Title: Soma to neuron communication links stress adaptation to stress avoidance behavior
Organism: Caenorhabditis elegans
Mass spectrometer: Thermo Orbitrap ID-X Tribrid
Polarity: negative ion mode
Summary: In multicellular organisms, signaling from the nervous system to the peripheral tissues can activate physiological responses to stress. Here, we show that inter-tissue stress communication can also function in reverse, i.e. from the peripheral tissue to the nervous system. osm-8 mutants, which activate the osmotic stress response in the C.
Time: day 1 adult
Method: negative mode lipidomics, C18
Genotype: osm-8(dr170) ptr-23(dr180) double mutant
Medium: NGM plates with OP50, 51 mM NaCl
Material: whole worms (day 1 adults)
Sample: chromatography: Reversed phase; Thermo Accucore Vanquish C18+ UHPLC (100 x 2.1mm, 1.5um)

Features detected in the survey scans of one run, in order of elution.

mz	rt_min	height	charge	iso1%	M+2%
666.398	4.08	1.3e5	-	-	-
929.558	4.08	1.3e5	-	-	-
930.569	4.08	1.3e5	1	59	-
359.153	4.08	1.3e5	-	-	-
772.476	4.08	1.2e5	-	-	-
844.497	4.08	1.0e5	1	64	-
660.388	4.08	9.6e4	-	-	-
679.424	4.08	9.2e4	-	-	-
872.528	4.08	8.6e4	-	-	-
583.189	4.08	7.1e4	-	-	-
878.517	4.08	5.1e4	-	-	-
452.314	4.10	2.6e5	-	-	-
634.372	4.10	8.2e4	-	-	-
541.374	4.10	7.3e4	-	-	-
577.286	4.10	5.9e4	-	-	-
383.207	4.10	5.4e4	-	-	-
509.260	4.10	5.2e4	-	-	-
485.348	4.10	5.1e4	-	-	-
455.265	4.10	4.8e4	-	-	-
499.291	4.10	4.4e4	-	-	-
429.322	4.13	2.3e5	-	-	-
313.275	4.13	2.0e5	-	-	-
562.312	4.13	2.0e5	-	-	-
457.296	4.13	1.7e5	-	-	-
395.353	4.13	1.3e5	-	-	-
758.460	4.13	1.3e5	-	-	-
569.369	4.13	7.7e4	-	-	-
367.227	4.13	7.3e4	-	-	-
752.471	4.13	6.8e4	-	-	-
383.243	4.13	6.4e4	-	-	-
578.346	4.13	5.6e4	-	-	-
499.364	4.13	4.6e4	-	-	-
569.137	4.15	1.6e5	-	-	-
425.363	4.15	1.2e5	-	-	-
734.461	4.15	1.0e5	-	-	-
459.296	4.15	5.1e4	-	-	-
826.487	4.18	1.1e5	-	-	-
570.138	4.18	1.1e5	-	-	-
587.147	4.18	6.2e4	-	-	-
846.512	4.18	5.7e4	-	-	-
483.332	4.18	5.5e4	-	-	-
495.441	4.18	5.0e4	-	-	-
545.369	4.20	1.1e5	-	-	-
323.220	4.20	9.8e4	-	-	-
329.248	4.20	9.2e4	-	-	-
918.569	4.20	7.9e4	-	-	-
426.232	4.20	6.7e4	-	-	-
525.452	4.20	6.0e4	-	-	-
427.233	4.20	5.6e4	-	-	-
481.229	4.20	5.4e4	-	-	-
862.544	4.20	4.7e4	-	-	-
808.476	4.23	8.9e4	-	-	-
904.554	4.23	8.9e4	1	61	-
375.238	4.23	6.4e4	-	-	-
609.509	4.25	1.1e5	-	-	-
443.239	4.25	1.0e5	-	-	-
618.377	4.25	8.0e4	-	-	-
880.533	4.25	7.0e4	-	-	-
485.239	4.25	6.5e4	-	-	-
829.506	4.25	5.9e4	-	-	-
455.228	4.25	4.9e4	-	-	-
281.103	4.25	4.8e4	-	-	-
429.285	4.25	4.6e4	-	-	-
290.132	4.25	4.6e4	-	-	-
465.198	4.28	3.0e5	-	-	-
293.070	4.28	2.0e5	-	-	-
509.421	4.28	1.7e5	-	-	-
604.362	4.28	1.5e5	-	-	-
398.233	4.28	1.4e5	-	-	-
415.270	4.28	5.9e4	-	-	-
501.314	4.30	1.5e5	-	-	-
620.356	4.30	8.2e4	-	-	-
854.518	4.30	8.1e4	-	-	-
816.502	4.30	7.0e4	-	-	-
630.377	4.30	6.9e4	-	-	-
309.171	4.30	5.5e4	-	-	-
872.564	4.30	5.0e4	-	-	-
559.312	4.30	4.4e4	-	-	-
892.533	4.33	1.6e5	1	73	-
796.476	4.33	8.5e4	-	-	-
706.429	4.33	7.3e4	-	-	-
349.186	4.33	5.2e4	-	-	-
353.196	4.33	4.8e4	-	-	-
606.377	4.36	1.5e5	-	-	-
355.321	4.36	1.2e5	-	-	-
618.569	4.36	1.2e5	-	-	-
507.332	4.36	1.2e5	-	-	-
888.559	4.36	8.4e4	1	55	-
898.544	4.36	8.1e4	1	68	-
499.400	4.36	7.9e4	-	-	-
531.353	4.36	7.9e4	-	-	-
798.492	4.36	7.6e4	-	-	-
255.240	4.36	6.4e4	-	-	-
535.312	4.36	4.8e4	-	-	-
421.344	4.38	2.3e5	-	-	-
479.410	4.38	1.0e5	-	-	-
409.368	4.38	9.1e4	-	-	-
338.239	4.38	6.2e4	-	-	-
345.119	4.38	4.6e4	-	-	-
915.542	4.38	4.6e4	-	-	-
932.584	4.41	7.7e4	1	67	-
255.242	4.41	5.4e4	-	-	-
301.093	4.41	4.9e4	-	-	-
494.325	4.43	3.6e5	-	-	-
459.242	4.43	1.0e5	-	-	-
401.305	4.43	9.2e4	-	-	-
427.285	4.43	7.9e4	-	-	-
445.295	4.43	7.3e4	-	-	-
584.220	4.43	6.2e4	-	-	-
403.270	4.43	4.8e4	-	-	-
441.322	4.46	1.1e5	-	-	-
432.333	4.46	1.1e5	-	-	-
513.343	4.46	5.7e4	-	-	-
545.296	4.46	5.5e4	-	-	-
593.478	4.46	5.3e4	-	-	-
658.409	4.46	4.8e4	-	-	-
546.317	4.48	2.7e5	-	-	-
305.236	4.48	1.3e5	-	-	-
942.570	4.48	7.8e4	-	-	-
441.212	4.48	6.0e4	-	-	-
483.332	4.48	6.0e4	-	-	-
517.229	4.48	4.9e4	-	-	-
785.480	4.48	4.8e4	-	-	-
894.549	4.51	4.0e5	1	53	-
918.548	4.51	2.6e5	1	57	-
493.247	4.51	1.4e5	-	-	-
644.393	4.51	1.1e5	-	-	-
786.491	4.51	8.7e4	-	-	-
473.274	4.51	7.0e4	-	-	-
914.574	4.51	6.8e4	-	-	-
575.343	4.51	5.0e4	-	-	-
890.540	4.51	4.8e4	-	-	-
292.192	4.51	4.5e4	-	-	-
465.198	4.53	1.1e5	-	-	-
327.290	4.53	1.1e5	-	-	-
842.518	4.53	1.0e5	-	-	-
293.070	4.53	1.0e5	-	-	-
868.533	4.53	8.9e4	-	-	-
499.364	4.53	6.4e4	-	-	-
498.424	4.53	5.1e4	-	-	-
376.169	4.53	4.5e4	-	-	-
531.244	4.56	7.2e4	-	-	-
551.307	4.56	7.2e4	-	-	-
277.181	4.56	5.8e4	-	-	-
455.265	4.56	4.6e4	-	-	-
549.255	4.56	4.6e4	-	-	-
267.223	4.58	2.9e5	-	-	-
267.241	4.58	1.9e5	-	-	-
267.219	4.58	8.0e4	-	-	-
427.197	4.58	6.6e4	-	-	-
299.223	4.58	6.2e4	-	-	-
437.239	4.58	5.7e4	-	-	-
815.490	4.58	5.2e4	-	-	-
314.010	4.58	4.7e4	-	-	-
441.358	4.58	4.5e4	-	-	-
449.203	4.61	4.2e5	1	21	-
876.560	4.61	1.5e5	1	59	-
431.239	4.61	1.3e5	-	-	-
607.473	4.61	1.0e5	-	-	-
447.314	4.61	7.5e4	-	-	-
523.473	4.61	7.1e4	-	-	-
435.259	4.61	6.6e4	-	-	-
297.171	4.61	6.6e4	-	-	-
443.265	4.61	6.5e4	-	-	-
371.134	4.61	6.0e4	-	-	-
383.353	4.61	6.0e4	-	-	-
539.358	4.61	5.7e4	-	-	-
577.322	4.61	5.5e4	-	-	-
425.290	4.61	5.3e4	-	-	-
818.518	4.61	5.0e4	-	-	-
912.559	4.63	1.5e5	-	-	-
403.306	4.63	1.4e5	-	-	-
419.179	4.63	1.4e5	-	-	-
349.150	4.63	7.5e4	-	-	-
359.259	4.63	6.6e4	-	-	-
299.026	4.63	5.7e4	-	-	-
800.507	4.63	5.3e4	-	-	-
413.290	4.63	5.3e4	-	-	-
928.554	4.66	2.4e5	-	-	-
577.233	4.66	1.4e5	-	-	-
643.155	4.66	9.5e4	-	-	-
297.047	4.66	8.8e4	-	-	-
871.552	4.66	8.4e4	-	-	-
311.259	4.66	6.2e4	-	-	-
389.145	4.66	5.0e4	-	-	-
311.113	4.66	4.9e4	-	-	-
943.373	4.69	3.5e5	1	55	-
764.513	4.69	3.4e5	-	-	-
313.078	4.69	3.0e5	-	-	-
515.126	4.69	1.8e5	-	-	-
435.151	4.69	1.3e5	-	-	-
314.077	4.69	5.3e4	-	-	-
910.544	4.71	1.2e5	1	51	-
832.533	4.71	8.4e4	-	-	-
860.565	4.71	7.9e4	-	-	-
375.254	4.74	9.0e4	-	-	-
463.254	4.74	5.4e4	-	-	-
345.119	4.74	5.3e4	-	-	-
742.443	4.76	1.2e5	-	-	-
369.337	4.76	1.0e5	-	-	-
533.296	4.76	7.8e4	-	-	-
897.568	4.76	7.8e4	-	-	-
471.332	4.76	7.4e4	-	-	-
876.537	4.76	7.4e4	-	-	-
524.276	4.76	6.4e4	-	-	-
481.229	4.76	5.9e4	-	-	-
859.553	4.76	4.8e4	-	-	-
900.537	4.79	8.1e4	-	-	-
513.415	4.79	7.2e4	-	-	-
255.222	4.81	2.2e5	-	-	-
503.214	4.81	1.6e5	-	-	-
277.129	4.81	1.1e5	-	-	-
305.124	4.81	7.0e4	-	-	-
496.173	4.84	2.7e5	-	-	-
916.531	4.84	2.7e5	-	-	-
856.533	4.84	2.5e5	1	41	-
421.208	4.84	2.2e5	-	-	-
413.221	4.84	2.1e5	-	-	-
431.192	4.84	2.0e5	-	-	-
445.208	4.84	2.0e5	-	-	-
810.491	4.84	2.0e5	-	-	-
497.421	4.84	2.0e5	-	-	-
285.098	4.84	1.9e5	-	-	-
275.113	4.84	1.9e5	-	-	-
870.549	4.84	1.6e5	-	-	-
343.249	4.84	1.4e5	-	-	-
273.171	4.84	1.2e5	-	-	-
339.145	4.84	1.2e5	-	-	-
363.166	4.84	1.1e5	-	-	-
493.426	4.84	1.1e5	-	-	-
840.538	4.84	1.0e5	-	-	-
447.187	4.84	1.0e5	-	-	-
875.583	4.84	9.3e4	-	-	-
421.244	4.84	8.7e4	-	-	-
397.186	4.84	8.6e4	-	-	-
397.259	4.84	5.6e4	-	-	-
287.113	4.86	3.7e5	-	-	-
533.454	4.86	3.3e5	-	-	-
387.202	4.86	2.8e5	-	-	-
453.394	4.86	2.8e5	1	48	-
343.176	4.86	2.7e5	-	-	-
475.254	4.86	2.4e5	-	-	-
812.507	4.86	1.9e5	-	-	-
361.150	4.86	1.8e5	-	-	-
890.575	4.86	1.8e5	1	67	-
345.191	4.86	1.7e5	-	-	-
493.265	4.86	1.6e5	-	-	-
465.307	4.86	1.5e5	-	-	-
399.202	4.86	1.5e5	-	-	-
463.218	4.86	1.5e5	-	-	-
509.260	4.86	1.5e5	-	-	-
417.176	4.86	1.4e5	-	-	-
465.233	4.86	1.2e5	-	-	-
346.158	4.86	1.2e5	-	-	-
916.555	4.86	1.2e5	-	-	-
351.220	4.86	1.1e5	-	-	-
519.245	4.86	1.1e5	-	-	-
332.143	4.86	1.1e5	-	-	-
404.200	4.86	1.1e5	-	-	-
547.276	4.86	1.0e5	-	-	-
391.160	4.86	1.0e5	-	-	-
874.580	4.86	9.8e4	-	-	-
515.249	4.86	9.3e4	-	-	-
475.218	4.86	9.2e4	-	-	-
335.171	4.86	8.6e4	-	-	-
318.164	4.86	8.6e4	-	-	-
310.202	4.86	8.2e4	-	-	-
429.176	4.86	7.9e4	-	-	-
355.212	4.86	7.8e4	-	-	-
300.153	4.86	7.6e4	-	-	-
427.270	4.86	7.4e4	-	-	-
581.191	4.86	7.1e4	-	-	-
799.495	4.86	7.0e4	-	-	-
547.312	4.86	6.9e4	-	-	-
289.129	4.89	4.0e5	-	-	-
331.176	4.89	2.8e5	-	-	-
433.112	4.89	2.7e5	-	-	-
259.082	4.89	2.7e5	-	-	-
343.139	4.89	2.3e5	-	-	-
433.244	4.89	2.2e5	-	-	-
484.213	4.89	2.1e5	-	-	-
449.239	4.89	2.1e5	-	-	-
415.197	4.89	2.1e5	-	-	-
473.282	4.89	2.0e5	-	-	-
315.181	4.89	2.0e5	-	-	-
431.112	4.89	1.9e5	-	-	-
435.314	4.89	1.6e5	-	-	-
395.192	4.89	1.6e5	-	-	-
828.502	4.89	1.6e5	-	-	-
303.108	4.89	1.3e5	-	-	-
261.098	4.89	1.3e5	-	-	-
830.517	4.89	1.3e5	-	-	-
286.000	4.89	1.3e5	-	-	-
261.134	4.89	1.2e5	-	-	-
493.229	4.89	1.2e5	-	-	-
419.265	4.89	1.2e5	-	-	-
808.476	4.89	1.1e5	-	-	-
267.124	4.89	1.1e5	-	-	-
419.179	4.89	1.0e5	-	-	-
341.124	4.89	1.0e5	-	-	-
339.254	4.89	9.7e4	-	-	-
491.286	4.89	9.6e4	-	-	-
374.190	4.89	9.5e4	-	-	-
403.161	4.89	9.3e4	-	-	-
453.234	4.89	9.3e4	-	-	-
748.518	4.89	9.1e4	-	-	-
451.218	4.89	8.9e4	-	-	-
501.270	4.89	8.9e4	-	-	-
591.338	4.89	8.8e4	-	-	-
794.497	4.89	8.7e4	-	-	-
844.533	4.89	8.7e4	-	-	-
437.202	4.89	8.4e4	-	-	-
390.184	4.89	8.0e4	-	-	-
467.410	4.89	7.9e4	-	-	-
455.337	4.89	6.6e4	-	-	-
434.211	4.89	6.6e4	-	-	-
375.238	4.89	6.5e4	-	-	-
537.489	4.91	2.6e5	-	-	-
577.233	4.91	1.9e5	-	-	-
471.223	4.91	1.4e5	-	-	-
437.400	4.91	1.2e5	-	-	-
447.259	4.91	1.0e5	-	-	-
391.233	4.91	9.9e4	-	-	-
258.106	4.91	7.6e4	-	-	-
301.093	4.91	7.6e4	-	-	-
295.119	4.91	7.1e4	-	-	-
545.260	4.91	7.1e4	-	-	-
383.207	4.91	6.9e4	-	-	-
545.332	4.91	5.2e4	-	-	-
489.343	4.94	4.2e5	1	30	-
491.358	4.94	2.3e5	-	-	-
281.262	4.94	2.3e5	-	-	-
846.549	4.94	1.3e5	-	-	-
399.311	4.94	1.2e5	-	-	-
811.495	4.94	1.1e5	-	-	-
832.534	4.94	7.6e4	-	-	-
272.122	4.94	7.3e4	-	-	-
490.273	4.94	6.7e4	-	-	-
388.205	4.94	6.4e4	-	-	-
345.119	4.94	6.2e4	-	-	-
360.174	4.94	6.0e4	-	-	-
295.264	4.97	4.1e5	-	-	-
445.254	4.97	3.4e5	-	-	-
778.529	4.97	3.3e5	1	44	-
920.564	4.97	2.3e5	-	-	-
288.292	4.97	1.7e5	-	-	-
461.330	4.97	1.3e5	-	-	-
510.229	4.97	1.1e5	-	-	-
455.228	4.97	1.0e5	-	-	-
458.208	4.97	8.6e4	-	-	-
746.497	4.97	5.4e4	-	-	-
457.208	4.99	9.3e4	-	-	-
501.307	4.99	6.3e4	-	-	-
529.265	4.99	6.0e4	-	-	-
389.290	4.99	5.9e4	-	-	-
383.316	4.99	5.5e4	-	-	-
895.553	4.99	4.9e4	-	-	-
445.280	4.99	4.8e4	-	-	-
478.330	5.02	2.7e5	-	-	-
858.549	5.02	1.8e5	-	-	-
316.148	5.02	8.2e4	-	-	-
479.249	5.02	4.8e4	-	-	-
469.353	5.02	4.7e4	-	-	-
788.507	5.04	1.4e5	1	45	-
921.568	5.04	1.2e5	-	-	-
892.533	5.04	7.1e4	-	-	-
814.486	5.04	5.3e4	-	-	-
341.306	5.07	1.6e5	-	-	-
753.449	5.09	1.4e5	-	-	-
381.207	5.09	1.3e5	1	30	-
796.476	5.09	5.5e4	-	-	-
930.570	5.09	5.0e4	-	-	-
439.379	5.09	4.7e4	-	-	-
480.346	5.12	1.9e5	-	-	-
866.554	5.14	5.7e4	-	-	-
864.539	5.14	5.0e4	-	-	-
367.089	5.14	4.9e4	-	-	-
882.549	5.17	3.0e5	1	48	-
872.565	5.17	2.6e5	1	63	-
834.550	5.17	1.2e5	1	57	-
697.359	5.19	1.3e5	1	51	-
766.529	5.22	2.2e5	-	-	-
425.306	5.22	1.3e5	-	-	-
389.267	5.22	1.2e5	-	-	-
942.570	5.22	7.8e4	1	62	-
926.575	5.22	4.5e4	-	-	-
728.547	5.24	1.2e5	-	-	-
501.234	5.24	9.5e4	-	-	-
919.552	5.24	7.6e4	-	-	-
581.478	5.24	4.9e4	-	-	-
551.468	5.27	6.7e4	-	-	-
922.579	5.27	6.6e4	-	-	-
842.517	5.27	5.4e4	-	-	-
258.143	5.27	4.6e4	-	-	-
351.251	5.32	3.7e5	1	21	-
297.280	5.32	1.9e5	1	28	-
269.239	5.32	8.4e4	-	-	-
776.507	5.32	6.3e4	-	-	-
770.497	5.35	1.4e5	1	53	-
756.482	5.35	5.0e4	-	-	-
